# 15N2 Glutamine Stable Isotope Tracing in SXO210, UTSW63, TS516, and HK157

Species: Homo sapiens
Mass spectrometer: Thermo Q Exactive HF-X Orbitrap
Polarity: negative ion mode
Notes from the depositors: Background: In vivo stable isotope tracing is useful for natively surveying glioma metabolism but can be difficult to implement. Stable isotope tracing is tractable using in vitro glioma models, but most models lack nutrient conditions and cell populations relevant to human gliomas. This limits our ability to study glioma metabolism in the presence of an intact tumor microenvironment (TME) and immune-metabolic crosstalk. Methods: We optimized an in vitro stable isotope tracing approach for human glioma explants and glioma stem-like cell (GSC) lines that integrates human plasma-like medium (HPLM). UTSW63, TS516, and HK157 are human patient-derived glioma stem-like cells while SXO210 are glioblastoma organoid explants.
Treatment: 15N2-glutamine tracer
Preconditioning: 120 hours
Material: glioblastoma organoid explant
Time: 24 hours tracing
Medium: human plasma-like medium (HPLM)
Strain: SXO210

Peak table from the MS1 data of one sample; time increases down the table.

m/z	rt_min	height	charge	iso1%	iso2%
181.009	13.24	2.5e5	-	-	-
122.022	13.24	1.6e5	-	-	-
242.176	13.24	8.0e4	-	-	-
130.051	13.24	6.4e4	-	-	-
164.462	13.24	4.7e4	-	-	-
339.928	13.24	4.2e4	-	-	-
208.934	13.26	5.2e5	-	-	-
165.031	13.26	2.7e5	-	-	-
174.954	13.26	1.9e5	-	-	-
109.041	13.26	1.5e5	-	-	-
194.909	13.26	1.4e5	-	-	-
99.020	13.26	9.0e4	-	-	-
474.866	13.26	7.2e4	-	-	-
302.947	13.26	7.1e4	-	-	-
130.957	13.26	5.2e4	-	-	-
121.054	13.28	3.5e5	-	-	-
184.984	13.28	2.4e5	-	-	-
286.912	13.28	1.2e5	-	-	-
171.066	13.28	9.6e4	-	-	-
86.025	13.28	8.3e4	-	-	-
196.983	13.28	7.3e4	-	-	-
123.036	13.28	6.7e4	-	-	-
323.037	13.28	5.1e4	-	-	-
550.861	13.28	4.7e4	-	-	-
165.036	13.30	1.6e5	-	-	-
140.035	13.30	5.3e4	-	-	-
269.212	13.30	4.6e4	-	-	-
79.957	13.30	4.4e4	-	-	-
173.081	13.30	4.3e4	-	-	-
101.080	13.30	4.2e4	-	-	-
298.886	13.30	4.2e4	-	-	-
234.872	13.32	5.6e4	-	-	-
280.957	13.32	5.4e4	-	-	-
109.942	13.32	4.7e4	-	-	-
195.909	13.32	4.7e4	-	-	-
120.035	13.34	1.4e5	-	-	-
194.909	13.34	1.3e5	-	-	-
178.972	13.34	9.8e4	-	-	-
412.863	13.34	5.2e4	-	-	-
123.020	13.34	5.1e4	-	-	-
255.238	13.34	4.8e4	-	-	-
237.091	13.34	4.4e4	-	-	-
165.897	13.34	4.1e4	-	-	-
129.092	13.36	1.1e5	-	-	-
127.076	13.36	4.0e4	-	-	-
73.029	13.37	4.0e5	-	-	-
340.924	13.37	1.2e5	-	-	-
240.969	13.37	9.8e4	-	-	-
392.917	13.37	6.0e4	-	-	-
170.833	13.37	5.6e4	-	-	-
181.018	13.37	5.4e4	-	-	-
335.902	13.37	4.7e4	-	-	-
165.007	13.39	2.9e5	-	-	-
165.031	13.39	2.3e5	-	-	-
225.217	13.39	2.1e5	-	-	-
121.039	13.39	1.1e5	-	-	-
233.924	13.39	7.8e4	-	-	-
168.989	13.39	7.1e4	-	-	-
78.919	13.39	5.0e4	-	-	-
318.921	13.39	5.0e4	-	-	-
300.492	13.39	4.1e4	-	-	-
137.035	13.39	4.1e4	-	-	-
112.999	13.41	3.4e5	-	-	-
132.030	13.41	1.1e5	-	-	-
156.030	13.41	5.7e4	-	-	-
191.056	13.41	4.7e4	-	-	-
312.172	13.41	4.6e4	-	-	-
168.050	13.41	4.1e4	-	-	-
166.054	13.43	6.1e5	-	-	-
126.017	13.43	4.5e5	-	-	-
165.028	13.43	1.8e5	-	-	-
292.891	13.43	1.3e5	-	-	-
310.902	13.43	1.1e5	-	-	-
157.994	13.43	8.1e4	-	-	-
96.977	13.43	7.5e4	-	-	-
164.994	13.43	7.1e4	-	-	-
156.944	13.43	5.6e4	-	-	-
94.038	13.43	5.0e4	-	-	-
121.040	13.43	4.8e4	-	-	-
261.072	13.43	4.1e4	-	-	-
121.005	13.45	3.3e5	-	-	-
157.087	13.45	1.4e5	-	-	-
157.050	13.45	8.9e4	-	-	-
313.053	13.45	7.7e4	-	-	-
71.014	13.45	4.5e4	-	-	-
165.008	13.47	2.3e5	-	-	-
85.004	13.47	1.6e5	-	-	-
143.035	13.47	8.6e4	-	-	-
225.004	13.47	7.7e4	-	-	-
282.207	13.47	5.2e4	-	-	-
165.578	13.47	4.7e4	-	-	-
225.062	13.47	4.5e4	-	-	-
351.012	13.49	8.6e4	-	-	-
242.985	13.49	7.7e4	-	-	-
155.947	13.49	7.1e4	-	-	-
174.947	13.51	9.1e4	-	-	-
556.869	13.51	6.8e4	-	-	-
281.248	13.51	5.1e4	-	-	-
164.981	13.53	7.4e5	-	-	-
127.897	13.53	7.9e4	-	-	-
